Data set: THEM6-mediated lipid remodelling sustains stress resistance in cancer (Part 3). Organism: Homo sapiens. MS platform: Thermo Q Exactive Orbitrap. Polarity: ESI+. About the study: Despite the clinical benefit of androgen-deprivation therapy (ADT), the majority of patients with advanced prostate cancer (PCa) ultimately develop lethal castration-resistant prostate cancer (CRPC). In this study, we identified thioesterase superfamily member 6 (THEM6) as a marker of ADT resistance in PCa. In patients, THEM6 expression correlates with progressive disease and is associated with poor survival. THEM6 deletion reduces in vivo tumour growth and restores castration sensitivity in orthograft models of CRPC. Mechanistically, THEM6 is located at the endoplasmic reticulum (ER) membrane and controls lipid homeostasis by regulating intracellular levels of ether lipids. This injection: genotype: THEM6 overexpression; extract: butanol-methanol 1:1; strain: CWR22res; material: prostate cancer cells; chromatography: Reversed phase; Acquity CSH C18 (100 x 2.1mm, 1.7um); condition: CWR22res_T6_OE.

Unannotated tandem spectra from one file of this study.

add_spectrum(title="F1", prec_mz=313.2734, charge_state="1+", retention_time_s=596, mz=[110.0586, 112.9257, 211.0229, 259.1497, 288.0161, 313.2724], RelativeIntensity=[0.33, 0.32, 0.37, 0.37, 0.39, 1.00])

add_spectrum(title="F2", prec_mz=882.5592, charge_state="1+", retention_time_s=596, mz=[108.1179, 123.9133, 146.9818, 307.0261, 405.8657, 506.6888, 550.7772, 725.5084, 734.4214, 784.5728], RelativeIntensity=[0.44, 0.32, 0.54, 0.39, 0.32, 0.39, 0.33, 0.45, 0.35, 1.00])

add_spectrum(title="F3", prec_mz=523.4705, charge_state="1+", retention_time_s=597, mz=[110.1409, 140.0355, 363.2538, 496.7451, 523.4717], RelativeIntensity=[0.49, 0.52, 0.56, 0.63, 1.00])

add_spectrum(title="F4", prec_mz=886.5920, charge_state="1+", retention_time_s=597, mz=[184.0728, 374.3013, 420.7971, 444.8211, 788.6104, 849.4648], RelativeIntensity=[1.00, 0.06, 0.06, 0.09, 0.19, 0.07])

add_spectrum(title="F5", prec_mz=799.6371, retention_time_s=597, mz=[70.9046, 90.0594, 124.9944, 174.2100, 184.0727, 185.0761, 552.1754, 799.6307], RelativeIntensity=[0.02, 0.03, 0.02, 0.03, 1.00, 0.09, 0.03, 0.05])

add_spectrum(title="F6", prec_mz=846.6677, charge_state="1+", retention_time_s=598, mz=[78.0275, 97.9367, 134.0681, 143.8893, 184.0728, 330.0188, 383.2442, 696.6425, 788.6056], RelativeIntensity=[0.06, 0.06, 0.08, 0.07, 1.00, 0.08, 0.07, 0.08, 0.23])

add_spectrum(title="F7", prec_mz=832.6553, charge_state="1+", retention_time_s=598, mz=[184.0729, 221.2441, 277.2606, 505.4251, 635.3471, 787.1208, 788.6033], RelativeIntensity=[1.00, 0.07, 0.08, 0.08, 0.09, 0.07, 0.24])

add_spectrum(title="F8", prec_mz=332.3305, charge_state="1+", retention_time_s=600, mz=[85.6017, 91.2933, 149.0591, 154.5251, 259.1924, 332.3299], RelativeIntensity=[0.05, 0.06, 0.23, 0.05, 0.05, 1.00])

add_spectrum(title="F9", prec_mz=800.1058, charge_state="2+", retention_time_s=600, mz=[146.9812, 184.0487, 184.0728, 185.0766, 196.0725, 245.6333, 463.9745, 595.9516, 605.5569, 627.5294, 628.5331, 743.2022, 751.5210, 752.5251, 753.5313, 788.6124, 789.6160, 790.6223, 810.5958, 811.6000, 812.6042, 1445.2965], RelativeIntensity=[0.08, 0.01, 1.00, 0.07, 0.02, 0.01, 0.01, 0.02, 0.03, 0.12, 0.07, 0.01, 0.18, 0.13, 0.02, 0.21, 0.21, 0.02, 0.33, 0.31, 0.03, 0.02])

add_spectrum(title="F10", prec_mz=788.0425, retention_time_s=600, mz=[86.0961, 184.0728], RelativeIntensity=[0.01, 1.00])

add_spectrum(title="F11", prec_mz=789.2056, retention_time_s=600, mz=[86.0962, 184.0728, 185.0764], RelativeIntensity=[0.01, 1.00, 0.12])

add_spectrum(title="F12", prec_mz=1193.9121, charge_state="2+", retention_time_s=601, mz=[168.4032, 175.6633, 184.0728, 215.6568, 356.0421, 365.8506, 448.4362, 476.9098, 517.7788, 751.5248, 752.5276, 788.6220, 789.6193, 810.5947, 811.5995, 1090.5686, 1498.6589, 1576.2385, 1577.2225], RelativeIntensity=[0.08, 0.07, 1.00, 0.07, 0.10, 0.09, 0.10, 0.11, 0.09, 0.16, 0.20, 0.44, 0.26, 0.65, 0.58, 0.12, 0.13, 0.16, 0.28])

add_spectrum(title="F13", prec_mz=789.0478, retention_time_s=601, mz=[86.0960, 184.0728, 185.0761], RelativeIntensity=[0.01, 1.00, 0.07])

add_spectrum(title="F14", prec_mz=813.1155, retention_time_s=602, mz=[86.0962, 104.1067, 124.9994, 146.9810, 157.1118, 184.0728, 185.0765, 186.0768, 519.9081, 529.1435, 764.9366], RelativeIntensity=[0.03, 0.01, 0.01, 0.06, 0.01, 1.00, 0.14, 0.04, 0.01, 0.01, 0.01])

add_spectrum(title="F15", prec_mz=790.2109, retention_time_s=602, mz=[86.0960, 184.0728, 185.0764, 186.0772], RelativeIntensity=[0.01, 1.00, 0.23, 0.09])

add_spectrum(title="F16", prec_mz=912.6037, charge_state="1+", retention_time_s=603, mz=[71.0367, 110.1466, 184.0727, 216.1714, 364.2153, 368.7533, 476.9741, 814.6198], RelativeIntensity=[0.07, 0.07, 1.00, 0.09, 0.09, 0.08, 0.11, 0.29])

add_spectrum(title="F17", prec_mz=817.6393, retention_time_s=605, mz=[177.1410, 184.0728, 185.0762, 186.0772, 187.0811, 316.8246, 359.8069, 392.9284, 452.3252, 537.2397, 817.6372], RelativeIntensity=[0.02, 1.00, 0.37, 0.21, 0.03, 0.02, 0.02, 0.02, 0.02, 0.02, 0.08])

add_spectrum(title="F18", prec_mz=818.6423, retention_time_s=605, mz=[67.0543, 83.0857, 83.9580, 85.1016, 95.0856, 95.8704, 97.1011, 109.1011, 184.0727, 185.0766, 186.0775, 210.0637, 233.9142, 242.8621, 265.2501, 352.2855, 369.3331, 602.8625, 633.5797, 792.9920], RelativeIntensity=[0.02, 0.02, 0.01, 0.02, 0.02, 0.02, 0.02, 0.02, 0.14, 0.04, 0.05, 0.02, 0.02, 0.02, 0.03, 0.02, 0.03, 0.02, 1.00, 0.02])

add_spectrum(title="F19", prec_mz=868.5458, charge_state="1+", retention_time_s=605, mz=[239.1733, 341.3019, 629.5479, 730.8902, 731.4094], RelativeIntensity=[0.13, 0.14, 1.00, 0.16, 0.14])

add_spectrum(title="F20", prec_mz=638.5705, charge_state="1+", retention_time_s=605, mz=[54.4975, 68.8421, 77.6937, 78.1911, 100.8169, 113.7246, 229.1516, 298.4855, 307.4689, 309.5471, 378.0651, 410.8178], RelativeIntensity=[0.73, 0.71, 0.86, 0.75, 0.81, 0.84, 1.00, 1.00, 0.86, 0.90, 0.96, 0.86])

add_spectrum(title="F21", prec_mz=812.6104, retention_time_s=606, mz=[86.0962, 122.1175, 146.9813, 184.0727, 185.0762, 268.9127, 387.0647, 436.1391, 453.9763, 753.5248, 812.6022], RelativeIntensity=[0.02, 0.01, 0.02, 1.00, 0.11, 0.01, 0.01, 0.01, 0.01, 0.02, 0.02])

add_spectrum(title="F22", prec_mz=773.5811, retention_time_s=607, mz=[79.0515, 94.8918, 94.8990, 119.0309, 170.9862, 184.0727, 185.0761, 419.2474, 632.5513], RelativeIntensity=[0.03, 0.02, 0.03, 0.03, 0.03, 1.00, 0.12, 0.03, 0.08])

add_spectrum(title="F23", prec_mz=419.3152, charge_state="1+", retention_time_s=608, mz=[57.0701, 71.0855, 85.1011, 135.8464, 149.0229, 299.7133], RelativeIntensity=[0.45, 0.76, 0.36, 0.27, 1.00, 0.27])

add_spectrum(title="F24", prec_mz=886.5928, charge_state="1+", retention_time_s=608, mz=[153.9697, 184.0728, 509.5306, 788.6120], RelativeIntensity=[0.12, 1.00, 0.12, 0.24])

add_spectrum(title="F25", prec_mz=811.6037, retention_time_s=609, mz=[86.0959, 104.1070, 146.9814, 184.0727, 590.7618, 628.5293, 718.3573, 752.5186], RelativeIntensity=[0.02, 0.01, 0.03, 1.00, 0.01, 0.02, 0.01, 0.03])

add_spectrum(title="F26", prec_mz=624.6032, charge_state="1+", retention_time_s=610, mz=[59.0606, 73.0462, 91.9225, 97.0448], RelativeIntensity=[1.00, 0.18, 0.15, 0.17])

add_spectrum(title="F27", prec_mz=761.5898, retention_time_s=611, mz=[86.0962, 184.0728, 185.0764], RelativeIntensity=[0.01, 1.00, 0.15])

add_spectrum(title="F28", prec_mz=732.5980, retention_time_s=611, mz=[57.0337, 68.8929, 153.8908, 172.8934, 184.0730, 313.2731, 364.6636, 402.8213, 651.6498], RelativeIntensity=[0.07, 0.07, 0.08, 0.09, 0.43, 1.00, 0.08, 0.08, 0.09])

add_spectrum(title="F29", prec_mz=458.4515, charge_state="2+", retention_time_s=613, mz=[66.6271, 67.0021, 67.3162, 87.1621, 164.9293, 169.4506, 170.1963, 262.9061, 267.1562, 268.2989, 280.6787, 341.3527, 458.4486, 536.1343, 728.9362, 758.9214, 893.8536], RelativeIntensity=[0.09, 0.09, 0.09, 0.09, 0.13, 0.12, 0.10, 1.00, 0.11, 0.14, 0.11, 0.21, 0.53, 0.14, 0.13, 0.13, 0.13])

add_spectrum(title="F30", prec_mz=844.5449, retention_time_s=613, mz=[69.9192, 95.0851, 97.1008, 377.7583, 465.9925, 504.4859, 605.5488, 659.4907, 659.5967, 732.3737], RelativeIntensity=[0.03, 0.05, 0.03, 0.04, 0.03, 0.03, 1.00, 0.06, 0.72, 0.04])

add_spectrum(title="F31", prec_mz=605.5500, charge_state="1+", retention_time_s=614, mz=[83.0757, 116.0103, 155.1175, 300.2798, 342.7048, 375.3970, 417.8083, 507.7996, 605.5463], RelativeIntensity=[0.33, 0.78, 0.43, 0.44, 0.43, 0.40, 0.48, 0.49, 1.00])

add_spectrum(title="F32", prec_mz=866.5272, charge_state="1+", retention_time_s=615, mz=[93.0029, 164.0078, 184.0732, 207.9991, 334.3168, 378.1502, 627.5302, 725.4962, 768.5476, 830.6046], RelativeIntensity=[0.22, 0.95, 0.33, 0.23, 0.21, 0.21, 0.43, 0.51, 1.00, 0.22])

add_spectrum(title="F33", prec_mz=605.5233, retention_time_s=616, mz=[91.9042, 105.0860, 116.0102, 408.1768, 463.8915, 464.3626, 472.3489], RelativeIntensity=[0.73, 0.72, 0.96, 0.85, 0.95, 1.00, 0.81])

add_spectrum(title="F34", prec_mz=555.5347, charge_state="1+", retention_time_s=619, mz=[140.8959, 313.2744, 355.1985, 507.7158], RelativeIntensity=[0.35, 1.00, 0.40, 0.39])

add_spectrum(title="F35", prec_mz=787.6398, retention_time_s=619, mz=[138.0147, 184.0728, 185.0762, 281.7467, 366.8268, 454.0889, 547.8943, 612.0933, 647.3199], RelativeIntensity=[0.04, 1.00, 0.06, 0.04, 0.04, 0.04, 0.05, 0.05, 0.04])

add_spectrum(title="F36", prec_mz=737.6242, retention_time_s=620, mz=[90.1143, 142.0811, 218.8573, 247.7600, 296.2364, 314.2761, 315.2791, 316.2816, 327.2926, 371.1579, 452.0026, 538.5239, 539.5264, 540.5306], RelativeIntensity=[0.36, 0.34, 0.29, 0.32, 0.40, 1.00, 0.49, 0.50, 0.34, 0.38, 0.36, 0.44, 0.52, 0.58])

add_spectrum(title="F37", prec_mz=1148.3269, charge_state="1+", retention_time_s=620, mz=[120.0217, 121.8604, 190.8802, 299.0608, 355.0691, 356.0684, 357.0683, 359.0292, 476.3668], RelativeIntensity=[0.26, 0.25, 0.31, 0.80, 1.00, 0.53, 0.41, 0.41, 0.29])

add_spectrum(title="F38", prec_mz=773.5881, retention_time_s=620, mz=[86.0964, 95.0858, 148.9755, 184.0728, 185.0762, 195.2400, 370.9685, 632.5680, 655.8332], RelativeIntensity=[0.02, 0.01, 0.01, 1.00, 0.10, 0.01, 0.01, 0.19, 0.01])

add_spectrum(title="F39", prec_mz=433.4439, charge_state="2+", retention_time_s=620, mz=[66.3153, 68.0621, 72.0822, 109.3388, 139.7440, 268.2991, 312.2884, 416.9060, 424.9369, 433.4435], RelativeIntensity=[0.05, 0.05, 0.05, 0.06, 0.07, 0.10, 0.09, 0.08, 0.07, 1.00])

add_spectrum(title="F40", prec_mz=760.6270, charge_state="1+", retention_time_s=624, mz=[85.1006, 143.1268, 184.0728, 279.2228, 313.2722, 339.2874, 563.5397, 619.5629, 629.1557], RelativeIntensity=[0.02, 0.02, 1.00, 0.03, 0.13, 0.14, 0.14, 0.04, 0.02])

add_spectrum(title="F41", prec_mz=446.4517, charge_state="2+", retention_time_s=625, mz=[68.9199, 79.0058, 268.2983, 292.3901, 293.0558, 338.3032, 352.3622, 378.4912, 446.4496, 578.1292, 749.0719, 884.8275], RelativeIntensity=[0.06, 0.08, 0.11, 0.08, 0.07, 0.15, 0.09, 0.08, 1.00, 0.10, 0.09, 0.11])

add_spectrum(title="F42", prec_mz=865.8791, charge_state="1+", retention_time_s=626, mz=[83.0836, 115.9444, 221.7982, 341.3499, 547.4412, 579.5774, 817.6799, 865.8754], RelativeIntensity=[0.19, 0.22, 0.22, 0.92, 0.27, 1.00, 0.24, 0.66])

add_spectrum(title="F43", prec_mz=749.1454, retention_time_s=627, mz=[86.0961, 184.0728, 185.0764], RelativeIntensity=[0.01, 1.00, 0.09])

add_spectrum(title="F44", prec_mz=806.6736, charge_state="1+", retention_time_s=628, mz=[80.0472, 184.0726, 188.9370, 213.2651, 218.9421, 421.3283, 467.5387, 499.5866, 748.6151, 754.5908], RelativeIntensity=[0.05, 1.00, 0.05, 0.05, 0.06, 0.06, 0.06, 0.06, 0.22, 0.06])

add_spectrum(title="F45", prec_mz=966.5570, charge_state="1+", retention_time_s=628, mz=[86.0254, 147.9454, 169.1400, 545.6042, 770.6039, 839.6942], RelativeIntensity=[0.19, 0.22, 0.17, 0.22, 1.00, 0.29])

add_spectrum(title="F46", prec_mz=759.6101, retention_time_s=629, mz=[71.1032, 86.0962, 125.1069, 139.1525, 146.9815, 183.2090, 184.0725, 212.9867, 267.7202, 371.9697, 711.5255, 715.2300], RelativeIntensity=[0.05, 0.13, 0.05, 0.06, 0.08, 0.06, 1.00, 0.06, 0.05, 0.07, 0.14, 0.07])

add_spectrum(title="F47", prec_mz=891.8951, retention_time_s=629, mz=[326.0626, 338.2887, 341.3515, 512.9402, 605.5966, 891.8920], RelativeIntensity=[0.20, 0.18, 1.00, 0.19, 0.51, 0.57])

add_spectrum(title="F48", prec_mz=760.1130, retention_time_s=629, mz=[59.0339, 70.9944, 120.9934, 133.0281, 135.1232, 158.0731, 184.0728, 295.2483, 331.0049, 619.5640, 711.5245, 712.5235], RelativeIntensity=[0.02, 0.02, 0.02, 0.02, 0.02, 0.02, 1.00, 0.03, 0.03, 0.33, 0.04, 0.03])

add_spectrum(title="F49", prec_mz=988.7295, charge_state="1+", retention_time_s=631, mz=[119.1247, 157.8826, 264.2677, 578.9714, 628.6007, 646.6110], RelativeIntensity=[0.56, 0.62, 1.00, 0.75, 0.79, 0.87])

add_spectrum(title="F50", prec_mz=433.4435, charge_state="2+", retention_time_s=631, mz=[64.5828, 71.0853, 74.8019, 91.2921, 92.1597, 224.9065, 247.3575, 263.5273, 268.2989, 269.3030, 275.2232, 296.8099, 297.3119, 312.2884, 314.3273, 341.3515, 424.4373, 424.9313, 433.4427, 445.5153, 554.5964], RelativeIntensity=[0.01, 0.02, 0.02, 0.02, 0.02, 0.02, 0.02, 0.02, 0.13, 0.02, 0.02, 0.03, 0.02, 0.16, 0.04, 0.12, 0.04, 0.09, 1.00, 0.03, 0.02])

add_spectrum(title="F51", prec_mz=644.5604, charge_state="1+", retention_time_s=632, mz=[79.5922, 91.2934, 94.8478, 109.9797, 110.2550, 119.1538, 142.3724, 310.9770], RelativeIntensity=[0.51, 1.00, 0.49, 0.60, 0.58, 0.59, 0.59, 0.56])

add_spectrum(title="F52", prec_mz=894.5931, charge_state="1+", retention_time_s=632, mz=[120.8366, 300.0240, 363.1241, 403.1828, 737.5417, 796.6136], RelativeIntensity=[0.25, 0.25, 0.23, 0.26, 0.44, 1.00])

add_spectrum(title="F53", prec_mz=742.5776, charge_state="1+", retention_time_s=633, mz=[351.2880, 435.0159, 505.3046, 619.3531, 670.0488], RelativeIntensity=[1.00, 0.25, 0.25, 0.33, 0.28])

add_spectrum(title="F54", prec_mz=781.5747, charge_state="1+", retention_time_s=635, mz=[54.9802, 81.9131, 96.9829, 118.0606, 224.2164, 250.9685, 301.1075, 427.2652, 641.3092, 781.5739], RelativeIntensity=[0.20, 0.20, 0.22, 0.20, 0.21, 0.22, 0.25, 0.21, 0.25, 1.00])

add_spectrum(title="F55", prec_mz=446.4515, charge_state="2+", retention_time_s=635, mz=[74.0598, 95.0855, 111.6108, 192.7005, 268.2992, 283.8018, 287.3052, 296.8098, 305.8151, 314.3276, 314.8301, 338.3039, 339.3088, 341.3505, 342.3542, 437.4451, 437.9440, 438.4386, 446.4504, 554.5948, 750.6783, 766.5533], RelativeIntensity=[0.02, 0.02, 0.01, 0.02, 0.12, 0.01, 0.02, 0.03, 0.01, 0.07, 0.03, 0.14, 0.02, 0.12, 0.02, 0.06, 0.05, 0.03, 1.00, 0.02, 0.01, 0.01])

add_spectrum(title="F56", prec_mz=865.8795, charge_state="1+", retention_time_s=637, mz=[64.0053, 213.0517, 221.1876, 227.9593, 341.3491, 408.1691, 579.5813, 582.9295, 620.6255, 773.4373, 865.8745], RelativeIntensity=[0.32, 0.31, 0.33, 0.35, 1.00, 0.39, 0.64, 0.41, 0.44, 0.42, 0.59])

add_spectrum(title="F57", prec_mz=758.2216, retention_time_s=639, mz=[73.0467, 91.0571, 149.0445, 167.0548, 184.0727, 221.0832, 225.0420, 239.0943, 271.1081, 281.0499, 295.1018, 299.0604, 312.6695, 341.0164, 355.0693, 359.0276, 415.0353, 429.0860, 445.5148, 503.1067, 653.0783, 758.2112], RelativeIntensity=[0.08, 0.07, 0.10, 0.17, 0.06, 0.11, 0.12, 0.24, 0.03, 0.14, 0.05, 1.00, 0.03, 0.04, 0.27, 0.36, 0.31, 0.36, 0.03, 0.20, 0.03, 0.04])

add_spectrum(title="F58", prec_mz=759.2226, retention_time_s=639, mz=[73.0466, 149.0446, 167.0552, 221.0840, 225.0412, 239.0939, 240.0951, 281.0505, 282.0510, 299.0609, 300.0613, 355.0704, 356.0696, 359.0271, 360.0279, 415.0343, 416.0348, 429.0868, 430.0905, 503.1033, 504.1045, 759.2183], RelativeIntensity=[0.12, 0.22, 0.30, 0.10, 0.13, 0.24, 0.18, 0.18, 0.11, 1.00, 0.71, 0.28, 0.24, 0.50, 0.36, 0.24, 0.23, 0.26, 0.29, 0.13, 0.30, 0.10])

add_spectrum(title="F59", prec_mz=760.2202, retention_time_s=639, mz=[73.0467, 149.0446, 167.0550, 184.0727, 225.0420, 239.0942, 281.0505, 299.0609, 300.0615, 301.0579, 355.0679, 356.0695, 357.0656, 359.0273, 360.0268, 361.0252, 415.0353, 417.0322, 429.0867, 431.0862, 505.1046, 619.5638], RelativeIntensity=[0.05, 0.06, 0.10, 1.00, 0.05, 0.08, 0.06, 0.32, 0.11, 0.23, 0.10, 0.06, 0.08, 0.11, 0.07, 0.07, 0.06, 0.11, 0.07, 0.10, 0.11, 0.25])

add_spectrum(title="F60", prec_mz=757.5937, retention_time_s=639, mz=[149.0446, 167.0551, 221.0827, 225.0425, 239.0947, 241.0547, 281.0493, 299.0606, 336.4153, 339.2885, 340.2902, 344.9740, 355.0699, 359.0276, 367.3193, 368.3228, 372.3111, 391.2818, 415.0358, 429.0874, 503.1052, 633.5833], RelativeIntensity=[0.08, 0.13, 0.09, 0.09, 0.23, 0.05, 0.15, 1.00, 0.05, 0.14, 0.16, 0.08, 0.24, 0.36, 0.16, 0.17, 0.05, 0.08, 0.26, 0.32, 0.23, 0.06])
